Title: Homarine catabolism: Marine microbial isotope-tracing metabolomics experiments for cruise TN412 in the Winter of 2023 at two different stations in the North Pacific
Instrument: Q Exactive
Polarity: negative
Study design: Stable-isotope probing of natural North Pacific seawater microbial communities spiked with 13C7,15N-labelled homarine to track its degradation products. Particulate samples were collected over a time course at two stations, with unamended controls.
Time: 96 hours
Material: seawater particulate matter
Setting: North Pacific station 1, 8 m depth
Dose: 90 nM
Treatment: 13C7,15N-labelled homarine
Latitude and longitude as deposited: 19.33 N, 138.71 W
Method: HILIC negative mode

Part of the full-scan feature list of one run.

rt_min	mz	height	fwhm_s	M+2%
2.20	137.023	8.4e4	4	-
2.20	228.160	8.1e4	7	-
2.22	122.071	1.1e5	22	-
2.22	239.105	1.0e5	16	-
2.22	375.130	9.9e4	9	-
2.22	63.999	7.7e4	78	-
2.22	61.027	7.3e4	14	-
2.22	189.089	6.3e4	27	-
2.22	112.051	6.1e4	13	-
2.22	180.033	5.5e4	6	-
2.22	80.916	4.3e4	6	-
2.22	187.098	4.1e4	9	-
2.23	229.156	3.4e5	12	-
2.23	74.990	2.1e5	5	-
2.23	133.040	1.6e5	23	-
2.23	156.056	1.5e5	17	-
2.23	188.094	1.4e5	16	-
2.23	158.072	1.3e5	19	-
2.23	117.045	1.2e5	5	-
2.23	203.093	1.2e5	14	-
2.23	169.051	1.1e5	16	-
2.23	93.018	8.0e4	11	-
2.23	137.046	7.8e4	16	-
2.23	255.100	6.0e4	31	-
2.23	158.035	5.6e4	34	-
2.25	115.075	4.5e5	5	-
2.25	124.051	4.5e5	8	-
2.25	95.024	4.4e5	8	-
2.25	76.987	4.0e5	4	-
2.25	90.009	3.9e5	11	-
2.25	146.071	3.7e5	17	-
2.25	96.056	3.7e5	8	-
2.25	171.011	3.5e5	5	-
2.25	108.019	2.9e5	8	-
2.25	158.046	1.8e5	5	-
2.25	225.089	1.6e5	6	-
2.25	107.037	1.6e5	20	-
2.25	94.040	1.3e5	5	-
2.25	183.102	7.2e4	6	-
2.25	134.054	7.2e4	10	-
2.25	139.050	7.0e4	18	-
2.25	176.094	6.4e4	5	-
2.25	179.057	6.4e4	42	-
2.25	85.040	6.1e4	25	-
2.25	164.065	5.9e4	8	-
2.25	252.100	5.7e4	5	-
2.25	473.283	5.3e4	15	-
2.25	152.082	4.9e4	5	-
2.25	223.074	4.2e4	21	-
2.26	305.124	1.1e5	4	-
2.26	84.027	7.0e4	17	-
2.26	178.062	5.4e4	30	-
2.26	135.038	4.6e4	5	-
2.26	242.105	4.5e4	33	-
2.28	61.017	2.2e5	12	-
2.28	330.204	1.0e5	8	-
2.28	300.193	9.0e4	6	-
2.28	157.086	8.8e4	11	-
2.28	151.039	6.5e4	104	-
2.29	213.043	2.4e5	5	-
2.29	131.070	2.4e5	4	-
2.29	245.103	1.9e5	4	-
2.29	215.140	9.5e4	5	-
2.29	143.035	8.8e4	32	-
2.29	117.019	8.6e4	13	-
2.29	172.051	6.3e4	6	-
2.29	107.049	6.0e4	9	-
2.29	103.029	6.0e4	23	-
2.29	129.045	5.6e4	17	-
2.29	154.061	5.4e4	22	-
2.29	182.047	5.0e4	18	-
2.29	64.018	4.6e4	14	-
2.29	215.118	4.4e4	7	-
2.31	227.140	1.9e5	4	-
2.31	199.061	1.3e5	5	-
2.31	293.151	1.2e5	4	-
2.31	98.955	8.7e4	9	-
2.31	143.070	7.0e4	5	-
2.31	235.109	6.3e4	6	-
2.31	357.215	4.9e4	4	-
2.31	157.011	4.8e4	20	-
2.32	201.124	1.1e5	10	-
2.32	115.003	5.4e4	22	-
2.32	180.077	4.8e4	24	-
2.34	71.013	6.5e4	28	-
2.35	135.970	7.2e4	57	-
2.35	159.030	4.5e4	9	-
2.37	213.074	1.9e5	10	-
2.37	74.993	1.3e5	18	-
2.37	96.959	7.6e4	11	-
2.37	99.055	5.3e4	8	-
2.38	101.060	2.0e5	14	-
2.38	131.043	4.3e4	14	-
2.38	90.970	4.1e4	13	-
2.43	85.028	1.5e5	81	-
2.46	87.008	4.9e4	31	-
2.46	72.992	4.6e4	10	-
2.46	187.098	4.6e4	10	-
2.46	94.003	4.5e4	13	-
2.47	179.057	5.8e4	21	-
2.49	96.976	4.3e4	16	-
2.50	209.045	7.6e4	10	-
2.50	162.959	4.5e4	14	-
2.52	61.027	5.9e4	11	-
2.54	61.002	2.1e5	8	-
2.54	218.105	4.7e4	9	-
2.54	227.105	4.7e4	6	-
2.54	224.094	4.6e4	20	-
2.54	187.081	4.6e4	6	-
2.55	201.089	4.8e4	7	-
2.58	265.130	5.9e4	13	-
2.58	200.057	5.3e4	18	-
2.60	114.935	4.4e4	5	-
2.63	215.010	5.1e4	16	-
2.63	148.112	4.3e4	25	-
2.64	241.084	5.5e4	36	-
2.66	164.899	5.7e4	6	-
2.67	146.965	7.7e4	78	-
2.67	140.965	4.7e4	22	-
2.73	61.001	2.7e5	5	-
2.73	61.036	8.1e4	17	-
2.73	125.071	6.1e4	24	-
2.73	473.283	6.0e4	65	-
2.73	114.935	4.9e4	6	-
2.73	123.019	4.7e4	7	-
2.73	201.089	4.3e4	8	-
2.75	201.078	8.0e4	6	-
2.77	80.964	4.3e5	35	-
2.77	212.132	5.6e4	219	-
2.77	117.928	4.9e4	20	-
2.78	115.003	4.3e4	13	-
2.83	146.054	4.8e4	8	-
2.84	122.035	2.7e5	10	-
2.84	61.017	1.8e5	5	-
2.86	188.939	4.1e4	13	-
2.89	129.055	4.4e4	28	-
2.90	146.024	4.6e4	59	-
2.90	311.169	4.3e4	25	-
2.90	154.998	4.3e4	8	-
2.95	157.011	5.1e4	14	-
2.99	152.985	4.2e4	9	-
3.01	201.089	6.5e4	9	-
3.01	188.057	5.7e4	11	-
3.01	187.073	4.7e4	12	-
3.01	151.051	4.2e4	7	-
3.03	122.035	2.8e5	5	-
3.03	183.067	1.4e5	6	-
3.03	146.054	6.0e4	4	-
3.03	218.105	5.1e4	26	-
3.03	255.100	4.2e4	9	-
3.07	122.035	3.1e5	7	-
3.07	117.019	6.4e4	25	-
3.07	112.039	6.4e4	6	-
3.07	139.050	5.8e4	17	-
3.07	137.071	5.5e4	6	-
3.07	119.048	4.1e4	7	-
3.09	159.031	4.9e4	9	-
3.12	239.140	7.4e4	118	-
3.12	283.630	4.3e4	95	-
3.13	125.035	2.5e5	36	-
3.13	61.004	6.3e4	44	-
3.15	87.008	4.1e4	10	-
3.21	122.035	2.9e5	4	-
3.21	123.067	1.5e5	23	-
3.21	146.054	7.4e4	9	-
3.21	230.105	7.2e4	19	-
3.24	90.009	2.6e5	19	-
3.24	61.017	1.6e5	7	-
3.24	114.935	6.9e4	15	-
3.24	155.036	5.3e4	19	-
3.24	148.112	4.4e4	33	-
3.25	210.078	1.1e5	6	-
3.25	143.035	5.7e4	36	-
3.27	188.057	8.6e4	19	-
3.27	71.013	6.3e4	17	-
3.27	243.100	5.4e4	26	-
3.30	199.062	5.2e4	36	-
3.32	238.128	5.0e4	40	-
3.33	233.103	2.6e5	15	-
3.33	209.045	4.9e4	5	-
3.35	76.987	2.7e5	9	-
3.35	117.020	8.9e4	24	-
3.35	158.035	4.4e4	10	-
3.35	96.044	4.2e4	11	-
3.36	122.035	2.7e5	9	-
3.36	242.105	4.6e4	10	-
3.38	114.935	6.5e4	5	-
3.38	187.081	4.6e4	17	-
3.39	121.029	2.5e5	45	-
3.39	148.112	4.6e4	16	-
3.41	184.007	7.0e4	21	-
3.41	127.003	6.0e4	17	-
3.41	189.089	5.8e4	24	-
3.41	337.906	5.7e4	36	-
3.41	154.061	5.4e4	8	-
3.41	131.043	5.4e4	30	-
3.42	108.019	3.1e5	8	-
3.42	135.067	3.1e5	5	-
3.42	190.073	1.9e5	8	-
3.42	148.062	1.9e5	8	-
3.42	69.008	1.7e5	10	-
3.42	84.019	1.6e5	5	-
3.42	94.040	1.5e5	11	-
3.42	151.062	1.5e5	5	-
3.42	152.046	1.5e5	8	-
3.42	179.057	1.2e5	9	-
3.42	140.046	1.1e5	11	-
3.42	139.050	1.1e5	6	-
3.42	156.056	1.1e5	8	-
3.42	235.121	1.0e5	159	-
3.42	112.039	9.8e4	10	-
3.42	193.073	9.6e4	17	-
3.42	112.051	9.1e4	9	-
3.42	215.105	8.7e4	11	-
3.42	119.035	7.7e4	9	-
3.42	119.048	7.5e4	10	-
3.42	94.004	7.4e4	13	-
3.42	137.071	7.2e4	19	-
3.42	85.040	6.6e4	5	-
3.42	191.057	6.3e4	13	-
3.42	149.054	6.2e4	9	-
3.42	176.046	5.9e4	8	-
3.42	178.073	5.7e4	17	-
3.42	205.073	5.5e4	25	-
3.42	151.051	5.4e4	23	-
3.42	159.030	5.1e4	18	-
3.42	115.050	5.1e4	10	-
3.42	176.094	4.9e4	22	-
3.42	132.039	4.6e4	9	-
3.42	151.070	4.5e4	9	-
3.42	87.008	4.4e4	12	-
3.42	64.018	4.3e4	5	-
3.44	110.035	4.4e5	21	-
3.44	111.055	3.8e5	12	-
3.44	160.051	1.3e5	21	-
3.44	61.027	6.9e4	20	-
3.44	151.039	5.2e4	16	-
3.44	164.057	5.2e4	26	-
3.44	97.003	4.6e4	9	-
3.45	229.084	7.8e4	14	-
3.45	178.062	6.3e4	28	-
3.45	218.105	6.3e4	21	-
3.45	72.992	6.2e4	8	-
3.48	95.975	5.2e4	64	-
3.50	164.046	6.7e4	18	-
3.50	96.044	5.6e4	9	-
3.50	209.045	5.0e4	8	-
3.50	122.967	4.9e4	26	-
3.50	137.054	4.1e4	17	-
3.55	61.037	8.0e4	16	-
3.55	212.018	4.3e4	10	-
3.61	129.055	5.7e4	49	-
3.62	115.003	5.1e4	43	-
3.65	61.027	7.9e4	36	-
3.65	134.046	4.9e4	12	-
3.68	61.001	3.1e5	19	-
3.70	61.017	7.1e4	11	-
3.70	265.130	5.0e4	13	-
3.71	176.094	6.4e4	5	-
3.71	101.023	5.8e4	82	-
3.71	199.170	4.6e4	11	-
3.71	83.043	4.1e4	16	-
3.73	71.013	7.0e4	19	-
3.73	112.039	6.7e4	76	-
3.73	108.032	4.4e4	18	-
3.74	215.009	4.2e4	12	-
3.76	138.066	4.1e5	21	-
3.76	108.019	3.4e5	11	-
3.76	125.035	1.8e5	14	-
3.76	74.024	1.5e5	6	-
3.76	127.050	1.1e5	6	-
3.76	166.062	1.0e5	16	-
3.76	176.057	9.1e4	15	-
3.76	150.030	8.6e4	10	-
3.76	94.004	8.0e4	14	-
3.76	191.057	7.9e4	67	-
3.76	178.062	7.8e4	15	-
3.76	76.003	6.9e4	9	-
3.76	154.061	6.9e4	7	-
3.76	135.038	6.8e4	8	-
3.76	139.062	6.7e4	60	-
3.76	124.059	6.4e4	16	-
3.76	187.081	5.8e4	21	-
3.76	223.074	5.0e4	10	-
3.76	93.019	4.2e4	26	-
3.76	231.100	4.2e4	4	-
3.77	95.024	4.4e5	20	-
3.77	99.019	2.1e5	7	-
3.77	159.031	6.1e4	29	-
3.77	96.044	4.9e4	6	-
3.77	212.876	4.4e4	10	-
3.80	147.056	5.9e4	23	-
3.80	151.039	5.7e4	12	-
3.80	87.008	4.7e4	24	-
3.80	196.910	4.7e4	8	-
3.82	192.089	5.1e4	9	-
3.82	141.066	4.5e4	19	-
3.85	133.040	2.5e5	20	-
3.85	84.044	1.6e5	19	-
3.85	228.089	1.5e5	16	-
3.85	108.039	1.3e5	29	-
3.85	94.040	1.3e5	22	-
3.85	147.030	1.1e5	16	-
3.85	187.073	9.5e4	13	-
3.85	137.046	9.0e4	19	-
3.85	93.028	8.3e4	15	-
3.85	241.085	7.6e4	33	-
3.85	176.094	7.5e4	9	-
3.85	126.066	6.8e4	20	-
3.85	252.100	6.6e4	7	-
3.85	151.070	6.5e4	6	-
3.85	149.054	6.4e4	18	-
3.85	205.073	6.1e4	43	-
3.85	148.070	6.1e4	31	-
3.85	129.045	6.0e4	9	-
3.85	85.040	5.5e4	14	-
3.85	137.054	5.3e4	15	-
3.85	123.030	5.2e4	13	-
3.85	207.088	5.1e4	8	-
3.85	164.057	5.0e4	16	-
3.85	168.077	4.5e4	12	-
3.87	123.067	1.9e5	18	-
3.87	183.067	1.3e5	19	-
3.87	117.020	1.2e5	18	-
3.87	160.070	5.9e4	51	-
3.87	119.043	4.5e4	10	-
3.87	180.077	4.5e4	17	-
3.88	284.268	1.1e5	76	-
3.88	110.071	6.3e4	42	-
3.88	172.051	5.7e4	11	-
3.88	107.060	5.3e4	33	-
3.88	80.916	4.3e4	16	-
3.90	134.046	1.1e5	13	-
3.90	201.124	9.0e4	50	-
3.90	473.283	5.1e4	13	-
3.90	160.087	4.1e4	17	-
3.91	96.976	5.8e4	23	-
3.91	311.169	4.3e4	18	-
3.93	169.051	1.0e5	31	-
3.93	114.935	6.8e4	36	-
3.93	123.019	6.6e4	23	-
3.94	158.046	1.3e5	20	-
3.96	215.094	6.0e4	27	-
3.97	137.071	8.0e4	81	-
3.97	171.138	5.6e4	77	-
3.97	149.071	5.3e4	26	-
3.97	101.023	4.8e4	4	-
3.99	61.002	7.6e4	6	-
3.99	157.012	4.6e4	6	-
4.00	214.109	4.4e4	12	-
4.02	134.046	9.7e4	11	-
4.03	213.089	1.7e5	78	-
4.03	231.135	1.1e5	7	-
4.03	95.979	9.6e4	30	-
4.05	117.045	1.1e5	18	-
4.05	61.027	6.9e4	25	-
4.05	129.045	4.9e4	9	-
4.06	67.029	3.1e5	31	-
4.06	189.078	2.8e5	51	-
4.06	149.046	2.7e5	13	-
4.06	121.040	2.7e5	48	-
4.06	161.083	2.2e5	32	-
4.06	93.008	2.1e5	13	-
4.06	190.073	2.1e5	87	-
4.06	69.008	1.9e5	28	-
4.06	165.078	1.8e5	52	-
4.06	225.089	1.8e5	58	-
4.06	200.094	1.8e5	53	-
4.06	146.035	1.7e5	49	-
4.06	123.067	1.7e5	4	-
4.06	107.037	1.7e5	32	-
4.06	201.078	1.4e5	49	-
4.06	122.071	1.2e5	38	-
4.06	85.040	6.9e4	23	-
4.06	473.283	5.7e4	55	-
4.06	257.116	5.5e4	22	-
4.06	76.003	5.5e4	5	-
4.06	231.100	5.4e4	29	-
4.08	144.056	3.9e5	32	-
4.08	160.051	1.8e5	32	-
4.08	210.078	1.7e5	12	-
4.08	173.046	1.5e5	57	-
4.08	110.043	1.3e5	42	-
4.08	166.062	1.1e5	29	-
4.08	200.057	9.7e4	10	-
4.08	72.008	8.2e4	101	-
4.08	251.105	8.0e4	25	-
4.08	252.101	7.5e4	8	-
4.08	158.035	7.1e4	30	-
4.08	199.062	7.0e4	71	-
4.08	224.094	7.0e4	50	-
4.08	187.098	6.8e4	40	-
4.08	71.013	6.1e4	53	-
4.08	184.007	6.0e4	27	-
4.08	108.032	5.9e4	10	-
4.08	176.065	5.1e4	14	-
4.08	232.084	5.0e4	11	-
4.08	66.017	4.3e4	13	-
4.08	188.083	4.3e4	20	-
4.09	61.002	2.4e5	4	-
